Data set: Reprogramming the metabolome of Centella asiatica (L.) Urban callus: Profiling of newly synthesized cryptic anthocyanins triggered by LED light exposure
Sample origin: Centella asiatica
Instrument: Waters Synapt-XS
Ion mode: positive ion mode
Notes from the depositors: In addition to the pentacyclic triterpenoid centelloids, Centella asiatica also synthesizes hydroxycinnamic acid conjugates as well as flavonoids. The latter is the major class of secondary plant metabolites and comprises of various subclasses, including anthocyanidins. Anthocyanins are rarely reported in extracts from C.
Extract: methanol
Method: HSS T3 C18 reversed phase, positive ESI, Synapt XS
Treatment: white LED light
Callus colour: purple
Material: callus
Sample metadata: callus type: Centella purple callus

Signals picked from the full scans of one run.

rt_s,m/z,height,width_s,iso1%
709,359.269,3.1e2,6,-
710,351.247,2.0e2,3,-
710,166.112,1.9e2,6,-
713,354.316,3.9e2,7,39
713,269.231,2.4e2,2,-
713,471.295,5.3e2,2,-
713,229.160,2.0e2,3,-
714,269.235,3.2e2,5,-
714,187.143,4.3e2,26,-
715,295.248,4.0e2,3,-
715,280.125,3.8e2,3,-
715,408.255,1.8e2,3,-
715,413.210,4.1e2,2,-
715,199.197,2.0e2,7,-
716,353.261,5.3e2,3,-
716,471.304,5.8e2,3,-
716,348.305,2.5e2,3,-
716,165.129,2.5e2,8,-
716,471.293,4.1e2,2,-
716,295.252,4.1e2,4,31
716,359.272,3.3e2,8,-
716,408.268,2.2e2,2,-
717,535.316,5.5e2,3,-
717,535.336,5.2e2,2,-
717,535.326,5.8e2,3,30
718,280.121,4.1e2,18,-
719,170.109,1.8e2,2,-
719,354.313,4.0e2,4,26
720,337.264,1.8e2,2,-
720,353.256,2.9e2,1,-
721,246.175,4.4e2,5,-
721,359.273,2.6e2,2,-
721,187.145,2.9e2,2,-
721,295.253,2.1e2,1,-
721,279.184,1.9e2,17,-
721,199.196,2.6e2,7,-
721,536.315,1.8e2,3,-
722,269.234,2.5e2,5,-
722,229.162,2.8e2,3,-
723,248.192,2.2e2,5,-
